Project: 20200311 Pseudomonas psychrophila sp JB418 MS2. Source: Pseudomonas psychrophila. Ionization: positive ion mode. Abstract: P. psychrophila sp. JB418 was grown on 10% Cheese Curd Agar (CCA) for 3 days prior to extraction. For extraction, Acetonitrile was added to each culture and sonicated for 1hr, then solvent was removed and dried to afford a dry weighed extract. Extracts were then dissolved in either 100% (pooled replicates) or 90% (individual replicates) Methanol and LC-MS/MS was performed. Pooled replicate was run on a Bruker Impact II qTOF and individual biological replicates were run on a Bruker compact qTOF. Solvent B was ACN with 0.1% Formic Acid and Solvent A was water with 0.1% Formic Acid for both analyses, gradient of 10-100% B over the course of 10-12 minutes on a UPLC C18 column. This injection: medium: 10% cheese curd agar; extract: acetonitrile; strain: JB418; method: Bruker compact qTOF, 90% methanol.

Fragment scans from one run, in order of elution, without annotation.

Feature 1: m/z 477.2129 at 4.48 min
167.0871:177 169.1359:286 213.0922:209 216.0866:162 241.0802:216 263.1685:147 344.2265:145 353.4171:137 363.7895:158 397.1927:999 397.8587:416 420.8969:169 429.8588:213 429.8943:169 440.6913:213 443.8547:160 452.9698:160 471.1746:250

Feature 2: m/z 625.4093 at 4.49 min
183.1103:300 191.1196:296 192.1261:139 199.1764:195 201.1248:658 211.1095:297 219.1126:999 228.1410:135 229.1229:215 253.1738:250 271.1794:227 322.1792:160 324.1940:132 332.2005:308 332.2316:166 435.2563:238 512.3142:730 512.3468:386

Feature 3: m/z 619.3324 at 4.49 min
169.0974:145 199.1060:266 201.1247:118 204.1377:257 217.1299:155 219.1495:743 220.1579:201 227.1183:112 245.1220:243 247.1472:999 248.1405:107 318.1764:182 412.2247:151 460.7458:336 461.2470:158 490.7563:97 496.2574:267 496.7595:158

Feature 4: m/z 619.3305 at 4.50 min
183.1120:126 199.1073:471 204.1302:112 217.1478:125 219.1511:999 227.0980:152 245.1304:107 247.1388:665 248.1440:277 260.0708:103 318.1831:237 412.2195:101 460.7496:383 461.2372:115 496.2593:248 496.3462:104 496.7708:145 570.3002:119

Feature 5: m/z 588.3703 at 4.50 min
183.1508:312 183.1942:110 199.1794:194 211.1482:265 215.0255:110 217.1331:593 245.1301:999 246.1400:137 248.1234:124 324.2311:366 325.2329:149 338.2184:110 358.2036:370 359.2142:153 410.9584:110 417.1614:116 453.2821:137 471.2999:118

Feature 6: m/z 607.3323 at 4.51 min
155.0840:203 183.1237:79 183.1658:97 185.1688:186 213.1617:85 217.1314:145 230.1121:999 231.1140:95 244.1514:74 327.1631:81 337.2225:91 365.2096:170 368.2256:87 379.2169:100 379.7041:76 414.7025:127 415.2074:84 594.3508:76

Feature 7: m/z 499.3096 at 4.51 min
155.0777:74 169.1116:174 197.1219:96 211.1455:130 217.1316:111 231.1690:352 239.1500:98 256.1740:100 279.1609:126 285.2006:118 314.1809:71 327.6862:999 328.1935:143 328.6935:113 370.2313:132 370.7316:77 384.7281:99 426.7812:73

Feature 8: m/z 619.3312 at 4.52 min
169.0976:156 185.1662:136 199.1090:221 204.1336:168 217.1338:155 217.1519:171 219.1499:999 220.1498:163 247.1439:890 248.1475:262 318.1857:230 326.1699:152 460.7407:430 461.2484:223 461.7524:161 496.2664:171 496.7703:181 497.2711:144

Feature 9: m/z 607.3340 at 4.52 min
155.0810:152 183.1485:97 185.1679:119 185.1953:52 188.0756:48 213.0865:116 213.1585:99 217.1294:163 230.1138:999 231.1132:92 231.1286:108 233.1506:63 245.1266:81 337.2409:61 365.2200:101 376.2341:98 471.1620:72 594.3262:81

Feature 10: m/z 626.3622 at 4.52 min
165.0268:94 191.1178:999 199.1855:276 201.1248:219 201.1452:181 219.1146:888 220.1178:194 227.1732:244 253.1636:243 261.1602:124 271.1836:107 295.1543:107 332.1981:302 333.1889:101 384.2477:101 438.9844:92 458.2699:86 512.3149:611

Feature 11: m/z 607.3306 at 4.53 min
155.0841:113 185.1632:132 211.1291:43 213.0800:66 213.1587:93 214.1593:61 217.1339:87 218.1286:43 230.1123:999 231.1111:143 233.1371:40 337.2217:64 358.2146:69 365.2980:60 376.2144:47 384.8468:44 577.3705:45 594.2975:47

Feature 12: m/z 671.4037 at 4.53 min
147.0737:59 171.1729:73 188.0651:51 195.1126:78 199.1462:61 245.1338:158 250.0606:57 252.1016:51 279.1696:61 280.1724:60 342.1796:80 355.1642:56 360.1933:158 376.2240:251 377.2130:112 473.2719:999 474.2917:304 488.1299:55
